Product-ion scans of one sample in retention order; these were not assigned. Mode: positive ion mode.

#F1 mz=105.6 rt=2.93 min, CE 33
72.9=2.3
77.0=1.6
86.8=3.5
87.9=8.4
88.9=1.9
106.0=100.0

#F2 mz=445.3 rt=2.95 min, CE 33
253.2=3.0
283.2=3.9
298.4=3.5
301.3=53.9
302.3=8.3
315.1=30.7
316.2=4.0
343.2=79.4
344.2=10.7
365.2=5.3
383.3=100.0
384.4=17.7
385.4=20.0
386.4=4.3
427.2=59.6
428.4=13.5
429.2=8.9

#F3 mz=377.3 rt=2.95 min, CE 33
243.2=100.0
244.2=14.4
359.3=16.8
360.4=3.1

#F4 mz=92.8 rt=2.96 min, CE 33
60.9=1.8
64.0=0.6
73.9=0.7
74.6=1.1
92.9=100.0

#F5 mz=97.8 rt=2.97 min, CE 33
54.9=2.1
68.8=2.7
97.9=100.0

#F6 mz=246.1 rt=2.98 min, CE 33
199.1=11.6
200.0=100.0
201.0=6.5
228.9=11.6

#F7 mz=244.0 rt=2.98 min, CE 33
198.0=100.0
226.8=10.4

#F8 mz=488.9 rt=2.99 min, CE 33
198.0=20.4
199.4=4.1
200.0=15.1
244.0=100.0
245.2=16.1
246.1=82.7

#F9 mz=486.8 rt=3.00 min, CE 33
198.1=20.4
243.9=100.0

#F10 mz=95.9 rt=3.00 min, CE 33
67.0=1.1
96.0=100.0

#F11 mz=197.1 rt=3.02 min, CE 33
150.1=4.2
151.1=7.3
164.0=3.2
178.1=78.7
179.0=100.0
180.1=3.1

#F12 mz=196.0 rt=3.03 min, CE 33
150.0=6.3
163.9=4.0
177.2=5.0
178.0=100.0
179.1=4.0

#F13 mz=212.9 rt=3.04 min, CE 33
72.9=5.3
90.8=4.5
120.0=6.3
127.5=4.8
128.1=12.3
135.1=3.1
139.0=3.4
149.1=3.9
150.3=3.1
151.9=3.7
153.1=4.3
154.0=5.0
166.1=9.8
167.1=10.1
168.0=3.3
169.1=4.0
171.0=3.0
177.0=31.1
180.0=27.2
181.1=34.5
182.2=3.4
185.1=9.8
193.4=3.2
194.3=33.9
195.0=100.0
196.0=10.2
197.1=3.3

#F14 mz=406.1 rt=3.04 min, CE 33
151.2=4.4
167.2=4.5
191.1=4.0
209.2=100.0
227.1=36.4
374.3=18.2
389.0=5.4

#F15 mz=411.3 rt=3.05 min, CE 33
175.1=10.3
185.1=6.2
201.0=31.6
203.0=92.6
204.1=4.6
231.2=11.2
233.3=4.1
249.3=61.1
250.2=7.1
257.0=3.3
291.2=5.7
321.2=3.5
324.4=5.6
327.3=48.0
328.4=13.5
351.3=12.1
353.4=6.2
354.2=5.1
355.4=100.0
356.4=15.5
366.3=12.2
367.3=7.6
368.5=5.7
375.2=5.6
378.1=5.3
390.5=3.0
392.7=3.5
393.3=67.6
394.4=19.8

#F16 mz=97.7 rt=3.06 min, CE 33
68.9=4.3
97.9=100.0

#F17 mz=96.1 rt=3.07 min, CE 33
66.9=0.8
67.9=0.7
95.9=100.0

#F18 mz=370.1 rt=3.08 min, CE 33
159.2=3.6
177.1=17.0
327.6=3.0
335.1=100.0
352.8=45.3

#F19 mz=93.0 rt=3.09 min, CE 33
60.9=2.7
73.0=0.8
93.0=100.0

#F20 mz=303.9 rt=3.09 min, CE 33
199.1=21.4
285.8=11.2
286.8=100.0

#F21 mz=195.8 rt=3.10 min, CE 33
162.9=11.3
163.9=100.0
177.1=6.0
177.9=5.4
179.0=3.3
181.6=4.6

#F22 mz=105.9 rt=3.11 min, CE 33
60.0=4.0
72.9=3.6
76.9=2.4
86.9=2.1
88.0=5.7
89.0=3.8
105.9=100.0

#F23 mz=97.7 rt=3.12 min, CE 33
54.9=1.9
68.8=2.5
70.0=1.6
97.8=100.0

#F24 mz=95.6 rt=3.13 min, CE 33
94.9=98.3
95.9=100.0

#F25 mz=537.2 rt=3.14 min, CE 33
281.2=7.8
301.1=3.7
327.3=7.7
343.2=36.4
357.2=12.4
375.2=49.0
503.1=6.4
504.2=3.1
505.3=3.7
518.6=9.0
519.2=100.0
520.2=4.9

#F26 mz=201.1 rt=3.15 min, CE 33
153.9=3.3
183.1=4.5
184.1=100.0

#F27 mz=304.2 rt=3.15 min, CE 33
199.2=18.6
285.4=4.4
286.3=12.1
286.9=100.0

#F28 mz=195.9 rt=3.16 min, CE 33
162.9=17.3
163.9=100.0
177.1=6.8
178.1=7.1
179.1=4.4

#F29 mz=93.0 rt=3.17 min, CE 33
91.9=40.8
92.9=100.0

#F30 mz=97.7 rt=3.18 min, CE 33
54.9=1.0
68.9=3.4
97.9=100.0

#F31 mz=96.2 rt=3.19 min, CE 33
95.0=83.9
96.0=100.0

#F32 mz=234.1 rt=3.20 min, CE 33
217.2=100.0

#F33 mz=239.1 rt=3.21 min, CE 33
91.0=9.8
95.8=4.4
109.0=4.3
109.9=7.0
119.2=5.6
122.3=7.1
133.0=11.5
136.8=7.6
151.2=11.6
152.1=4.1
164.1=9.2
164.9=16.9
166.1=5.3
167.3=11.9
175.2=5.5
177.1=3.8
184.1=9.8
188.1=8.6
191.9=8.5
193.0=15.5
194.0=21.5
195.0=19.7
196.3=15.7
197.0=33.1
203.2=10.6
205.9=26.5
207.1=20.3
209.2=9.1
210.0=10.3
211.7=31.3
220.2=61.6
221.1=100.0
222.2=24.4
223.3=7.3
225.0=7.3
230.9=12.4

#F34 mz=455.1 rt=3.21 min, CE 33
239.0=100.0

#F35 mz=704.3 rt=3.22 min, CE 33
524.3=44.3
542.3=22.5
654.4=5.0
685.7=10.6
686.3=100.0

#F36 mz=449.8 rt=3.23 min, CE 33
135.9=23.9
258.1=100.0
269.2=39.6
281.8=21.5
283.3=59.9
287.1=73.6
295.2=51.4
301.3=18.5
304.3=28.8
310.3=21.3
311.3=32.4
318.0=19.5
335.1=24.6
338.5=54.9
345.5=45.2
358.4=35.1
360.2=20.3
361.5=21.0
369.5=35.5
375.1=31.4
387.5=32.9
389.6=26.0
403.2=45.7
406.4=33.9
416.8=45.1
417.7=18.6
418.3=36.7
420.9=25.4
430.4=42.2
431.2=69.1
432.5=64.9
433.2=72.6
434.3=27.8
439.3=37.8
441.0=44.5
443.5=27.3

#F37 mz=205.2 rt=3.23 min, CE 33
149.0=3.0
169.3=16.1
170.1=21.6
174.0=3.8
186.2=36.3
187.1=100.0
188.1=6.1

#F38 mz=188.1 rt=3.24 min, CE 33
170.1=100.0

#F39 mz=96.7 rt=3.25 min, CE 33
55.0=0.8
96.9=100.0

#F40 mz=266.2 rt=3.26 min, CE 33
231.1=100.0

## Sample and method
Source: Nicotiana tabacum
Strain: White Burley
Material: leaf
Method: LC-MS positive ion mode, Thermo LTQ
Data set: M-CMV infected Nicotiana tabacum
Accession: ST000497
